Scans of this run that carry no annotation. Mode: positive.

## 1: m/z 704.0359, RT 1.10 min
665.0120; 5
645.6241; 5
645.0300; 5
644.6234; 6
644.0070; 100
642.8621; 7
636.2811; 9
633.7231; 4
616.9588; 5
586.7635; 4
581.1260; 5
576.7035; 4
565.7241; 6
557.8043; 5
542.9996; 4
532.7473; 7
525.4445; 9
490.8181; 8
488.8833; 5
448.9024; 6
427.8518; 6
377.8544; 5
327.0679; 7
190.0246; 11

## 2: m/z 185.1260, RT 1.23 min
185.1272; 100
161.9420; 5
149.0444; 5
144.9900; 5
143.1138; 12
142.9482; 6
138.9809; 6
136.9126; 4
127.0911; 7
126.0881; 53
118.9433; 9
109.1028; 4
102.9760; 4
101.9471; 3
98.9805; 3

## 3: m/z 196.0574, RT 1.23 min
196.0581; 21
178.9999; 5
178.0581; 4
176.0462; 8
175.0392; 6
174.9868; 7
174.9694; 5
172.9478; 5
153.9532; 4
153.0089; 9
143.9746; 5
136.9259; 11
136.9135; 7
136.0409; 6
125.9587; 7
123.0154; 5
122.0323; 7
122.0186; 7
121.0236; 100
114.0251; 5
98.9776; 10

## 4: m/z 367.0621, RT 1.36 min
367.0633; 10
365.1360; 100
350.8725; 5
328.8824; 9
306.9896; 7
305.2121; 10
303.0240; 8
266.9893; 6
263.9031; 5
254.8767; 8
199.0188; 6
163.0727; 5

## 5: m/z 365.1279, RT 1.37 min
363.2292; 48
323.2265; 28
300.0291; 38
289.9590; 43
289.0458; 64
278.8468; 71
272.8597; 28
271.8808; 33
262.9775; 29
256.9369; 43
247.0437; 34
199.0212; 100
187.1071; 41
174.8966; 38
169.0311; 36

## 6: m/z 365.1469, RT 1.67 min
340.8834; 100
334.8195; 36
275.0958; 62
182.0528; 38
175.0380; 44
133.0506; 60

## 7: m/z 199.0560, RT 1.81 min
199.0563; 100
192.9627; 6
176.9699; 13
175.0111; 8
174.9719; 20
158.9583; 7
157.9968; 5
156.9642; 9
145.0477; 8
142.9644; 7
97.0592; 6

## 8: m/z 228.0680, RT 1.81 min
228.0646; 100
218.9397; 8
215.0646; 9
204.9660; 5
198.9587; 5
198.0754; 8
190.9674; 8
181.9469; 11
180.0612; 6
179.0015; 6
150.0509; 7
149.0009; 7
132.8969; 5

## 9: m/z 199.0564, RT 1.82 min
199.0546; 100
180.9437; 4
176.9814; 6
176.9536; 4
174.9727; 11
133.9611; 4
124.9957; 5

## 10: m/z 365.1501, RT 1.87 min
325.0231; 100
299.8197; 55
293.0233; 69
278.8586; 64
260.0807; 48
219.8956; 45
117.0704; 71
113.1333; 62

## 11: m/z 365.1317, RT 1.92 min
348.3167; 56
304.1330; 46
263.9823; 30
248.0513; 46
243.0977; 100
151.1523; 48
142.9370; 56
133.0716; 46
105.0267; 39

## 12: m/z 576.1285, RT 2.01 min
438.0849; 3
418.0885; 2
417.0857; 3
416.0860; 14
415.0808; 100
398.0736; 6
397.0720; 40
371.0890; 4
353.0868; 2
345.1111; 3
327.1013; 6
272.0433; 2
254.0319; 16
236.0221; 11
218.0090; 7
210.0411; 8
192.0315; 9
180.0614; 8
174.0149; 3
105.0286; 3

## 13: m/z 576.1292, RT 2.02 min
417.0815; 3
416.0859; 22
415.0815; 100
399.0698; 4
398.0740; 13
397.0706; 43
371.0879; 4
353.0786; 3
345.1114; 4
328.1035; 2
327.1026; 6
317.0599; 3
254.0317; 17
236.0198; 7
218.0110; 8
210.0379; 4
192.0313; 12
180.0611; 10
174.0212; 6
105.0282; 2

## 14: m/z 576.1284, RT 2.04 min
510.0512; 3
438.1151; 3
416.0853; 25
415.0813; 100
399.0761; 6
398.0734; 13
397.0721; 48
383.0827; 4
372.0981; 2
371.0938; 6
345.1104; 9
327.0957; 9
309.0944; 3
272.0604; 3
254.0342; 17
236.0203; 9
224.0233; 2
218.0108; 5
210.0414; 5
192.0289; 6
181.0673; 5
180.0647; 13
174.0208; 5

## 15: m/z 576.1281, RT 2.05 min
557.9078; 5
517.0027; 6
512.6711; 8
438.1027; 6
419.0795; 4
417.7608; 5
417.0982; 5
416.0856; 16
415.0832; 100
398.1327; 9
398.0692; 14
397.0651; 54
396.3223; 5
383.0759; 14
371.0846; 10
366.1363; 5
359.0590; 5
355.9844; 7
353.0906; 8
337.9741; 5
272.0439; 12
267.1600; 5
254.0348; 24
236.0228; 15
218.0181; 7
210.0532; 7
187.0566; 6
181.0682; 6
180.0620; 18
162.9980; 5

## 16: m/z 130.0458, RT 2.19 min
130.0454; 100
127.0069; 2
85.0414; 3
84.0390; 47
83.0529; 3

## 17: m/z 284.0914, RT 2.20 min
284.0904; 24
278.0708; 14
277.0794; 38
276.0786; 8
270.0832; 17
267.0534; 7
262.0797; 19
260.0528; 9
259.0774; 39
248.0998; 11
243.0897; 9
238.0708; 9
235.0092; 9
234.0397; 7
230.0430; 12
227.0629; 18
225.0717; 50
206.0465; 16
203.0320; 45
188.0270; 12
185.0227; 17
169.0543; 11
167.1826; 10
166.0526; 10
159.0395; 10
157.0267; 11
147.0719; 26
135.1107; 8
130.0460; 7
124.0037; 9
123.0501; 23
102.0489; 25
101.0666; 15
92.0464; 10
91.0488; 100
84.0390; 19

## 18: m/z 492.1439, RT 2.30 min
492.1441; 100
490.1421; 4
446.9427; 4
405.1243; 5
376.0816; 4
369.0025; 5
336.9361; 4
318.1080; 9
317.1242; 18
316.1099; 44
311.9171; 7
293.0852; 5
283.1465; 5
283.1182; 7
282.9723; 5
280.9843; 5
265.1166; 5
255.0372; 5
185.0561; 7
182.0588; 32
182.0185; 6
173.0180; 4
166.0322; 5
151.0930; 5

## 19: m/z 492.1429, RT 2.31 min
492.1419; 100
490.1226; 5
489.1096; 5
455.7885; 7
451.8748; 5
448.9431; 7
447.0139; 8
399.0366; 6
392.9763; 6
382.9316; 5
368.9940; 5
368.0096; 4
350.9692; 9
338.1280; 11
337.1035; 29
337.0451; 6
324.0020; 5
317.1145; 4
316.1118; 16
293.0789; 6
293.0536; 5
285.1395; 4
283.1367; 5
281.0161; 6
239.0313; 6
228.1166; 5
214.0334; 6
207.0619; 6
203.0641; 6
182.0577; 6
138.0318; 4

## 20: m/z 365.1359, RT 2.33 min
365.1362; 100
363.1669; 5
363.1002; 5
343.6945; 5
343.2092; 4
338.1755; 4
337.1339; 7
305.2381; 3
305.1488; 3
303.1693; 4
244.9734; 4
244.1034; 3
156.1005; 4
149.0617; 5
125.0912; 5
120.0790; 3
113.0537; 5
105.0298; 4

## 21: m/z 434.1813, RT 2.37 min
434.1802; 100
426.8456; 2
419.9474; 2
401.1234; 1
399.1668; 1
387.9687; 2
382.9065; 1
375.9821; 2
354.0890; 1
353.0272; 1
343.9408; 3
332.9724; 1
317.9525; 1
301.0170; 2
276.0862; 1
262.1404; 2
259.1514; 3
259.1256; 2
258.1482; 23
240.1320; 3
238.1172; 1
227.1148; 1
223.1290; 1
204.1013; 2
200.1091; 8
199.1109; 26
198.8951; 2
196.0591; 2
185.0879; 2
173.0864; 2
171.1094; 2
157.0597; 4

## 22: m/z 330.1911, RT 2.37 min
330.1862; 36
327.1170; 8
319.1772; 4
317.0393; 7
316.0639; 4
314.1052; 4
300.1625; 6
297.0894; 4
282.0703; 4
272.0255; 6
268.8710; 5
257.0123; 6
254.9509; 4
253.1136; 4
251.0385; 7
225.1036; 4
215.0065; 5
213.0489; 4
211.0959; 5
204.9641; 4
202.0473; 5
198.0562; 7
187.1429; 6
180.0500; 5
177.0659; 3
156.0695; 5
154.0820; 47
151.0966; 6
151.0795; 5
149.0558; 100
142.9397; 6
130.0459; 5
123.0973; 5
123.0694; 5

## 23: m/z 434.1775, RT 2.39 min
434.1818; 100
432.2237; 7
411.2695; 6
395.9851; 5
373.8981; 6
367.1200; 6
349.0157; 10
336.9186; 5
325.0282; 7
315.9772; 6
291.1050; 7
259.0869; 10
258.1174; 5
257.1012; 5
240.1389; 6
225.9846; 9
223.9963; 5
222.8995; 8
215.1081; 9
200.1034; 9
199.1080; 37

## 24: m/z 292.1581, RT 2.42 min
292.1556; 100
289.9869; 17
279.1055; 13
274.9831; 11
273.0710; 15
270.1180; 13
266.9063; 9
246.8447; 11
233.0827; 10
221.1272; 12
219.1127; 13
175.0852; 13
131.0471; 12
105.0281; 11

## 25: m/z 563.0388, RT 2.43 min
561.1667; 5
537.0018; 7
525.1140; 6
520.8611; 5
512.9194; 5
512.4432; 6
501.5628; 8
468.2755; 8
457.0108; 5
430.6502; 5
424.9432; 5
337.1049; 12
334.9618; 6
318.9886; 8
312.0126; 5
307.0389; 5
295.0095; 4
294.0162; 14
293.0150; 100
292.9675; 5
279.1158; 11
271.0502; 9
252.0799; 7
219.0047; 5

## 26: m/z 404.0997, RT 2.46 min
402.2175; 6
390.0426; 6
387.1809; 6
377.9718; 7
368.1467; 4
337.1056; 5
315.0330; 7
313.6581; 8
307.0905; 7
283.0739; 6
274.8861; 9
274.8421; 7
261.1038; 5
259.0855; 10
241.1146; 5
231.0622; 15
230.0689; 5
229.0751; 8
228.0669; 100
228.0126; 5
227.0766; 4
218.0669; 8
212.1714; 9
200.9318; 5
196.9535; 8
191.1414; 6
185.1243; 8
181.0741; 6
180.0574; 6
164.0744; 5
163.0744; 15
133.1020; 5
131.0843; 5
98.1038; 6

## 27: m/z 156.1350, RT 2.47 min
156.1354; 100
131.9714; 7
121.0295; 8
106.9868; 9
86.0873; 7

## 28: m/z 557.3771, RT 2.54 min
557.3772; 11
555.2986; 7
530.8624; 6
519.0834; 13
497.0488; 10
484.2688; 7
450.0730; 6
443.1700; 6
405.9260; 7
399.1378; 10
398.8130; 9
381.0457; 6
379.1380; 7
377.9988; 5
376.9053; 10
376.0843; 8
374.6699; 7
347.0257; 5
283.1341; 8
262.2107; 22
261.2063; 100
260.2050; 12
233.0706; 12
183.1103; 6

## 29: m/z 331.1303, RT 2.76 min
331.1298; 100
329.2142; 1
317.1348; 1
316.1094; 2
316.0830; 1
315.1004; 1
308.0808; 1
299.1633; 1
283.1246; 5
282.9666; 1
282.0891; 1
273.1584; 2
272.1416; 2
270.0903; 2
268.1031; 1
263.0838; 1
259.1331; 1
258.1300; 2
235.9933; 1
234.8717; 1
233.9119; 1
233.0235; 1
224.0465; 1
210.9664; 1
202.0345; 1
191.1355; 1
169.1045; 1
160.9791; 1
150.0873; 3
150.0606; 3
149.0559; 15
136.0299; 1
135.1131; 1
128.9818; 1
120.0733; 1
107.0787; 1

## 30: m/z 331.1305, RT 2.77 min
331.1298; 100
317.1089; 1
316.1054; 3
315.0966; 1
314.0872; 1
301.0795; 1
299.1643; 2
298.1462; 1
298.1192; 1
297.1376; 1
291.0193; 1
285.0934; 1
283.1238; 2
278.9143; 1
274.1544; 1
273.1553; 2
272.1380; 1
269.1138; 1
258.1104; 1
255.1368; 1
253.0950; 1
250.0326; 1
242.9923; 1
240.1141; 1
230.1376; 1
180.0460; 1
179.0726; 1
169.0773; 1
168.1021; 1
150.0857; 1
149.0564; 18
148.0172; 1
146.9962; 1
137.0478; 1
120.0753; 1

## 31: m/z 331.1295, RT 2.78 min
331.1300; 100
329.1143; 1
316.1071; 2
315.0959; 1
312.1521; 1
311.1400; 1
303.1401; 1
301.0861; 1
300.1631; 1
299.1592; 1
298.1534; 1
297.1566; 1
294.1503; 1
293.1244; 1
288.0587; 1
283.1281; 2
272.1392; 1
266.1413; 1
265.1244; 1
258.1336; 1
253.0929; 1
245.1438; 1
230.1396; 1
228.1202; 1
219.1378; 1
205.0947; 1
182.0508; 1
156.1307; 1
154.1261; 1
150.0917; 1
150.0635; 2
149.0569; 14
148.0600; 1
135.1204; 1
120.0776; 1
112.0721; 1

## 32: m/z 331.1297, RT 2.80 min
331.1306; 100
329.1706; 1
317.0977; 1
316.1065; 1
315.0977; 1
300.1196; 1
293.1312; 1
289.0522; 1
286.0625; 1
284.1343; 1
283.1273; 5
282.1189; 1
277.1353; 1
272.8749; 1
272.1432; 4
271.1451; 1
258.1327; 1
257.1247; 1
255.1319; 1
241.1182; 1
240.1069; 1
230.1372; 1
213.1131; 1
208.9929; 1
189.0931; 1
180.0468; 1
175.1153; 1
171.0698; 1
170.0608; 1
165.0130; 1
153.1253; 1
150.0870; 2
149.0565; 20
137.1393; 1
103.0357; 1
81.0587; 1

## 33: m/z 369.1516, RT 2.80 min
369.1550; 100
367.2018; 9
367.1338; 5
346.0634; 6
329.0073; 13
326.9546; 6
326.1180; 10
318.9930; 10
285.1234; 6
269.0050; 11
268.0480; 8
249.0367; 7
245.0660; 7
237.1429; 7
237.1057; 7
233.0963; 8
227.9186; 6
208.1163; 7
193.1178; 66
83.0100; 6

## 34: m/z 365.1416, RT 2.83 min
317.1444; 21
311.1570; 33
299.1322; 36
283.1511; 32
280.9558; 25
280.8975; 22
278.9413; 26
264.9016; 21
231.0948; 18
215.0515; 21
214.9744; 28
214.0513; 55
196.0402; 21
171.0995; 36
169.1003; 30
168.1023; 47
166.0838; 24
163.0011; 21
155.1392; 17
154.1355; 30
152.0872; 55
151.0890; 30
150.0873; 100
141.0116; 25

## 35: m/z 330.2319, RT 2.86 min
324.9467; 10
316.1073; 38
313.1201; 7
300.1151; 10
299.1510; 8
295.1406; 8
284.1317; 8
282.1132; 17
273.1594; 10
272.8975; 12
271.1407; 9
270.1279; 7
265.0235; 9
261.0588; 11
260.1599; 12
258.1161; 9
253.1418; 9
240.9088; 9
232.9712; 7
221.0967; 8
219.0177; 9
215.1140; 13
182.0694; 11
157.0508; 12
149.1420; 12
149.0558; 100
121.0878; 8
105.0298; 16

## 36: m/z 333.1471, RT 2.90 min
333.1438; 49
331.2141; 3
331.1295; 59
331.0676; 5
330.2254; 3
318.0976; 3
316.1028; 4
300.1617; 5
294.9135; 3
293.0522; 6
277.1508; 6
273.1454; 3
272.1367; 3
271.1390; 5
260.1325; 5
258.1376; 5
223.0612; 3
203.1296; 3
192.0351; 4
182.0637; 11
173.0836; 4
168.1033; 5
166.0296; 4
154.0278; 4
153.0975; 5
152.0966; 6
151.0843; 6
150.0863; 9
149.0565; 100
136.0709; 3
135.1061; 3
120.0770; 5
105.0266; 3
99.9775; 5
89.0533; 5

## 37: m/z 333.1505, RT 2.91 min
331.2319; 8
331.1920; 3
331.1267; 100
318.9091; 3
316.1015; 8
313.2098; 6
300.1754; 9
299.1733; 5
298.1532; 9
295.1941; 4
295.1588; 4
287.1476; 3
283.1265; 5
282.0272; 5
273.1588; 5
272.1455; 7
258.9966; 4
258.1325; 5
256.0915; 6
255.1205; 4
249.1601; 4
236.9996; 3
233.0036; 7
231.1350; 5
225.0279; 5
209.0018; 6
182.0629; 15
177.0915; 4
166.0250; 3
152.0856; 3
150.0880; 9
150.0613; 5
150.0439; 5
149.0556; 72
110.9741; 4
105.0286; 3

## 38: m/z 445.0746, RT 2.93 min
445.0736; 5
443.3276; 8
417.4715; 9
383.0381; 7
377.2606; 5
365.1220; 46
350.1099; 9
337.0908; 9
330.1344; 6
300.1602; 18
299.1670; 9
294.9129; 5
285.1409; 27
282.1548; 5
281.1429; 13
267.0904; 8
267.0625; 7
255.1255; 8
253.1784; 5
235.1683; 9
217.1569; 5
213.0905; 5
208.1620; 7
186.9644; 5
184.0604; 7
183.0612; 27
182.0614; 100
182.0351; 8
160.9886; 6
152.0994; 5
152.0787; 8
151.0919; 8
150.0901; 5
137.0755; 5
136.0695; 13
121.0751; 8

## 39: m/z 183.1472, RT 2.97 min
183.1456; 52
171.0165; 6
163.1088; 6
161.0986; 19
159.9639; 26
157.1455; 11
156.1338; 100
142.9565; 8
141.9603; 5
133.9481; 8
125.0698; 6
118.9370; 7
117.0521; 6
100.9360; 10
94.0255; 8

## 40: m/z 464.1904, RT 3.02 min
464.1952; 71
441.9613; 6
424.9826; 4
422.8715; 11
416.7982; 3
415.9262; 4
412.2888; 4
403.0154; 4
360.9962; 5
351.2242; 4
351.1017; 7
344.1531; 5
335.0509; 4
332.9790; 5
323.0741; 6
312.9756; 4
292.1872; 4
291.2529; 3
289.1638; 20
288.1591; 100
253.1918; 4
245.0841; 4
237.2195; 4
218.0783; 3
205.0110; 5
204.0745; 5
203.0681; 9
201.0472; 4
177.0970; 5
160.0161; 6
143.0461; 4
137.0550; 4
136.0042; 6
118.0187; 9
107.0390; 5

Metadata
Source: Homo sapiens
Mass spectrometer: maXis
Sample: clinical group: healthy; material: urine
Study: DrugMetabolism
Repository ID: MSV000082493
